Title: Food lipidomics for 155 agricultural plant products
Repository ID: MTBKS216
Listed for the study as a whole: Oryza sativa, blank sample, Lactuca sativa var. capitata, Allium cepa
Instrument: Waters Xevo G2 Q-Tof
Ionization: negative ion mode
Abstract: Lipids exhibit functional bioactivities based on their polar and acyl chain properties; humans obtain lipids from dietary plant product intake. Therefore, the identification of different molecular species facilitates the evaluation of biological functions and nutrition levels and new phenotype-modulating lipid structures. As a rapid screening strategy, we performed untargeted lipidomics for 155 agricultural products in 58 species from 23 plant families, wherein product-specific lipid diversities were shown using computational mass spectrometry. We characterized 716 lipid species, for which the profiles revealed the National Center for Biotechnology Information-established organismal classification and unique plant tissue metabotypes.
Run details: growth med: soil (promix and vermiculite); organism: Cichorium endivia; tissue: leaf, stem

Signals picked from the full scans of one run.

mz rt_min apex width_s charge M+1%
517.471 6.87 2.8e2 9 - -
542.536 6.87 1.6e2 3 - -
938.549 6.89 2.8e2 3 - -
669.449 6.90 4.7e2 4 - -
937.525 6.90 3.7e2 8 - -
757.670 6.90 2.5e2 3 - -
845.706 6.91 5.1e2 2 - -
880.676 6.91 2.6e2 5 - -
925.617 6.91 1.6e2 7 - -
756.657 6.92 6.7e2 4 - -
605.589 6.92 5.1e2 4 - -
142.878 6.92 4.1e2 3 - -
881.665 6.92 2.7e2 3 - -
1061.785 6.92 1.7e2 4 - -
871.630 6.92 6.9e2 3 - -
842.589 6.92 3.3e2 3 - -
908.709 6.92 2.4e2 4 - -
758.678 6.92 2.0e2 4 - -
123.059 6.93 2.0e2 2 - -
158.974 6.93 5.6e2 1 - -
768.710 6.93 2.0e2 3 - -
197.810 6.94 4.9e2 1 - -
882.689 6.94 2.2e2 2 - -
1448.961 6.94 5.4e2 2 - -
322.719 6.94 2.4e2 1 - -
670.466 6.94 1.6e2 2 - -
109.038 6.94 5.5e2 2 - -
697.487 6.94 4.0e2 2 - -
916.699 6.94 3.3e2 2 - -
783.695 6.94 2.9e2 1 - -
159.981 6.94 2.7e2 2 - -
631.611 6.94 2.4e2 4 - -
951.507 6.95 1.6e2 2 - -
870.622 6.95 4.1e2 2 - -
846.711 6.95 3.0e2 3 1 33
784.679 6.95 2.7e2 3 - -
672.475 6.96 6.7e2 6 - -
534.493 6.96 2.8e2 4 - -
174.958 6.96 2.1e2 1 - -
606.595 6.96 1.6e2 5 - -
158.978 6.96 5.8e2 2 - -
197.809 6.96 4.4e2 3 - -
1467.929 6.96 2.0e2 2 - -
110.047 6.96 1.9e2 1 - -
603.574 6.96 1.6e2 2 - -
883.695 6.96 1.6e2 2 - -
1443.951 6.97 4.9e2 1 - -
547.506 6.97 1.5e2 2 - -
669.452 6.98 5.4e2 3 - -
938.542 6.98 3.3e2 3 - -
148.055 6.98 3.0e2 1 - -
491.492 6.98 2.4e2 2 - -
199.809 6.98 2.3e2 2 - -
158.976 6.99 7.3e2 3 - -
673.487 6.99 2.6e2 3 - -
1443.935 6.99 5.0e2 3 1 68
322.711 6.99 2.5e2 2 - -
802.547 6.99 1.8e2 2 - -
698.498 6.99 2.7e2 4 - -
1448.989 6.99 2.4e2 3 - -
142.885 7.00 3.5e2 2 - -
197.807 7.00 2.9e2 2 - -
944.728 7.00 1.5e2 2 - -
951.520 7.00 1.9e2 2 - -
109.041 7.01 7.4e2 6 - -
883.713 7.01 4.0e2 3 - -
144.880 7.01 2.9e2 2 - -
670.463 7.01 1.6e2 3 - -
870.630 7.02 4.1e2 4 - -
793.445 7.02 2.6e2 1 - -
124.050 7.02 2.3e2 1 - -
142.879 7.02 2.2e2 1 - -
697.479 7.03 5.6e2 2 1 39
106.041 7.03 3.8e2 4 - -
691.441 7.03 2.7e2 9 - -
187.943 7.03 1.9e2 3 - -
883.700 7.03 1.9e2 3 - -
599.548 7.04 3.1e2 1 - -
195.809 7.04 2.6e2 2 - -
320.719 7.04 2.3e2 2 - -
1449.955 7.04 2.0e2 2 - -
918.707 7.04 1.7e2 2 - -
197.812 7.04 3.0e2 2 - -
1421.958 7.04 2.3e2 2 - -
697.486 7.05 6.0e2 2 - -
785.595 7.05 3.3e2 3 - -
637.527 7.05 2.6e2 3 - -
120.055 7.05 1.5e2 1 - -
1447.963 7.05 7.1e2 6 - -
938.525 7.05 3.2e2 3 - -
928.745 7.05 3.1e2 2 1 61
784.584 7.05 2.7e2 3 - -
938.539 7.06 3.6e2 7 1 41
842.600 7.06 1.8e2 3 - -
137.010 7.06 1.5e2 4 - -
199.803 7.07 2.0e2 3 - -
673.474 7.07 3.2e2 3 - -
698.485 7.07 2.9e2 2 - -
769.712 7.08 2.3e2 2 - -
130.040 7.08 2.1e2 3 - -
142.884 7.08 2.0e2 3 - -
758.466 7.08 2.0e2 4 - -
928.729 7.09 2.0e2 3 - -
493.504 7.10 3.4e2 1 - -
106.041 7.10 3.0e2 2 - -
636.530 7.10 2.2e2 3 - -
1441.924 7.10 2.0e2 2 - -
937.527 7.10 2.8e2 2 - -
939.537 7.10 2.6e2 3 - -
802.716 7.10 2.0e2 3 - -
1446.951 7.11 6.2e2 6 - -
882.708 7.11 1.7e2 3 - -
545.495 7.11 5.2e2 5 - -
915.724 7.11 2.4e2 4 - -
917.716 7.11 2.3e2 4 - -
871.626 7.11 2.0e2 2 - -
680.556 7.12 4.7e2 5 - -
927.733 7.12 1.7e2 2 - -
142.884 7.13 4.2e2 2 - -
810.725 7.13 2.8e2 5 - -
862.700 7.13 2.6e2 3 - -
219.849 7.13 2.4e2 5 - -
533.508 7.13 2.3e2 3 - -
828.706 7.13 1.7e2 2 - -
870.625 7.14 4.1e2 4 - -
144.881 7.14 2.8e2 2 - -
763.465 7.14 1.9e2 2 - -
870.612 7.14 2.6e2 3 - -
928.736 7.14 2.3e2 1 - -
694.457 7.14 4.3e2 11 - -
1449.969 7.14 2.5e2 6 - -
1447.978 7.15 6.2e2 2 - -
672.465 7.15 4.7e2 8 1 44
937.531 7.15 4.5e2 2 - -
764.721 7.15 1.5e2 2 - -
794.617 7.15 5.3e2 1 - -
195.810 7.15 3.9e2 5 - -
673.487 7.15 1.7e2 3 - -
827.711 7.16 2.5e2 1 - -
124.052 7.16 1.7e2 2 - -
698.496 7.16 1.6e2 3 - -
1449.985 7.16 3.3e2 2 - -
199.805 7.16 3.0e2 5 - -
927.727 7.16 2.2e2 2 - -
1443.929 7.17 3.9e2 2 - -
795.638 7.17 3.0e2 1 1 53
696.467 7.17 5.4e2 1 - -
794.634 7.17 3.6e2 1 - -
791.399 7.18 3.6e2 2 - -
870.638 7.18 4.1e2 1 - -
136.052 7.18 3.2e2 4 - -
197.809 7.18 3.1e2 3 - -
123.056 7.19 2.0e2 1 - -
631.604 7.19 1.9e2 2 - -
158.978 7.19 5.4e2 1 - -
144.885 7.19 4.8e2 1 - -
769.438 7.19 2.3e2 4 - -
946.543 7.20 1.7e2 2 - -
158.974 7.20 5.7e2 7 - -
562.526 7.20 4.0e2 2 - -
1443.944 7.20 3.5e2 1 - -
197.806 7.20 3.4e2 1 - -
187.940 7.20 2.8e2 1 - -
793.429 7.20 2.1e2 1 - -
818.596 7.21 5.9e2 3 1 57
137.015 7.21 1.8e2 4 - -
517.471 7.21 3.5e2 2 - -
1061.820 7.21 2.6e2 3 1 54
938.556 7.21 2.5e2 2 - -
195.814 7.22 3.0e2 4 - -
136.052 7.22 2.0e2 2 - -
672.462 7.22 5.6e2 5 1 47
696.467 7.22 4.4e2 2 - -
946.023 7.22 3.1e2 2 - -
1446.934 7.22 4.4e2 1 - -
562.536 7.22 3.0e2 1 - -
197.811 7.22 2.6e2 2 - -
106.040 7.22 1.8e2 2 - -
139.009 7.23 2.2e2 2 - -
698.479 7.23 1.7e2 3 - -
180.842 7.24 6.1e2 4 - -
573.525 7.24 3.6e2 3 - -
545.497 7.24 4.1e2 2 - -
324.718 7.24 2.2e2 2 - -
1421.966 7.24 1.5e2 2 - -
322.716 7.24 3.3e2 1 - -
756.454 7.24 1.9e2 2 - -
124.051 7.25 2.3e2 4 - -
731.431 7.25 1.5e2 3 - -
144.883 7.25 3.4e2 2 - -
722.486 7.25 3.0e2 2 - -
697.490 7.26 3.8e2 2 - -
123.055 7.26 3.4e2 3 - -
942.734 7.26 3.2e2 1 - -
871.631 7.26 2.8e2 3 - -
759.469 7.26 1.9e2 2 - -
139.010 7.26 1.6e2 2 - -
696.477 7.26 6.2e2 8 - -
669.451 7.26 5.5e2 8 - -
1446.953 7.26 5.1e2 3 - -
